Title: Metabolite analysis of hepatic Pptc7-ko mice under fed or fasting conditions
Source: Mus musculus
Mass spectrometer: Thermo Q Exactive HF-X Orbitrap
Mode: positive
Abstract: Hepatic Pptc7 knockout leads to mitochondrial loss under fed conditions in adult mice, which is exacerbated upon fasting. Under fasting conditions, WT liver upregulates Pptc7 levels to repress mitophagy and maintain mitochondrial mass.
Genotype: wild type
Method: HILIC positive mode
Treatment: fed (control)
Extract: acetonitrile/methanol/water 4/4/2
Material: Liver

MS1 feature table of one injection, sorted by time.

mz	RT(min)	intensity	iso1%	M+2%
170.1287	8.34	5.5e5	-	-
107.9671	8.36	1.1e6	-	-
551.0035	8.36	9.7e5	75	-
202.1436	8.36	3.1e5	-	-
73.0767	8.37	3.6e5	-	-
386.8665	8.38	3.0e6	43	-
192.1594	8.38	1.5e6	9	-
217.0922	8.38	7.8e5	-	-
772.7259	8.38	7.3e5	48	-
192.0396	8.38	6.7e5	-	-
277.1007	8.38	6.0e5	20	12
340.0716	8.38	4.1e5	-	-
236.0741	8.38	3.3e5	-	-
271.0962	8.38	3.0e5	-	-
329.1420	8.38	2.9e5	-	-
200.0739	8.39	2.8e6	10	4
316.2116	8.39	1.5e6	18	-
173.1284	8.39	1.3e6	10	-
750.5201	8.39	1.2e6	49	13
293.0782	8.39	1.1e6	10	-
258.0687	8.39	8.8e5	9	-
736.5166	8.39	5.6e5	39	-
334.0546	8.39	5.1e5	16	-
255.1188	8.39	3.9e5	-	-
364.1516	8.39	3.7e5	-	-
502.2795	8.39	3.6e5	25	-
133.0993	8.39	2.9e5	-	-
718.0895	8.39	2.7e5	91	-
116.1072	8.41	2.1e6	-	-
164.1281	8.41	1.0e6	9	-
160.0756	8.42	2.1e6	10	-
177.1021	8.42	8.6e5	-	-
500.3004	8.42	5.4e5	31	-
159.1128	8.42	5.0e5	-	-
123.9409	8.42	2.9e5	-	-
748.5423	8.43	2.0e6	56	11
529.9802	8.43	1.5e6	75	-
74.0971	8.43	1.0e6	-	-
138.0913	8.43	7.7e5	10	-
199.1565	8.43	4.9e5	-	-
342.3363	8.43	2.8e5	-	-
162.1488	8.44	1.2e6	-	-
127.1231	8.44	3.8e5	-	-
397.3059	8.44	3.1e5	-	-
194.1208	8.45	3.1e6	8	-
105.0372	8.45	4.3e5	-	-
150.1124	8.45	2.6e5	-	-
279.1911	8.46	4.9e5	-	-
659.4045	8.46	3.2e5	37	-
173.5871	8.48	4.8e5	-	-
175.1461	8.50	1.1e6	-	-
179.0351	8.50	9.2e5	-	-
162.0086	8.50	5.0e5	-	-
174.7125	8.50	4.7e5	-	-
148.9934	8.51	6.7e5	-	-
434.3122	8.51	4.2e5	-	-
153.1021	8.53	2.6e5	-	-
159.0916	8.54	9.6e5	13	-
152.0567	8.54	9.1e5	-	-
173.9983	8.54	7.1e5	-	-
249.0608	8.54	5.1e5	-	-
194.1386	8.55	2.5e6	10	-
216.1206	8.55	2.2e6	9	-
246.1699	8.55	2.0e6	15	-
98.0966	8.55	1.2e6	-	-
284.0987	8.55	1.1e6	11	-
265.1770	8.55	5.8e5	-	-
306.0807	8.55	4.8e5	-	-
158.0837	8.55	2.8e5	-	-
168.1495	8.56	1.7e6	11	-
118.1229	8.56	1.6e6	-	-
613.2820	8.56	4.6e5	23	-
171.1127	8.56	4.4e5	-	-
259.2386	8.56	3.2e5	-	-
101.0714	8.57	2.8e6	-	-
253.2385	8.57	3.2e5	-	-
133.1053	8.58	2.6e6	-	-
234.1963	8.58	1.2e6	14	-
139.0978	8.58	1.0e6	-	-
108.0811	8.58	7.0e5	-	-
145.1335	8.58	4.8e5	-	-
113.1076	8.58	4.5e5	-	-
277.1007	8.58	3.6e5	-	-
192.0397	8.58	3.5e5	-	-
116.0709	8.58	3.3e5	-	-
340.0717	8.58	3.0e5	-	-
117.1025	8.59	9.3e5	-	-
293.0782	8.59	8.0e5	11	-
72.0814	8.59	6.5e5	-	-
334.0548	8.59	5.7e5	-	-
241.2273	8.59	5.3e5	-	-
220.1807	8.59	4.4e5	-	-
217.0922	8.59	3.6e5	-	-
114.1029	8.59	2.5e5	-	-
318.0773	8.59	2.5e5	-	-
416.0576	8.59	2.5e5	-	-
199.9990	8.62	2.8e6	-	-
199.0011	8.63	1.6e6	-	-
271.9727	8.63	3.6e5	-	-
200.9966	8.65	6.6e5	-	-
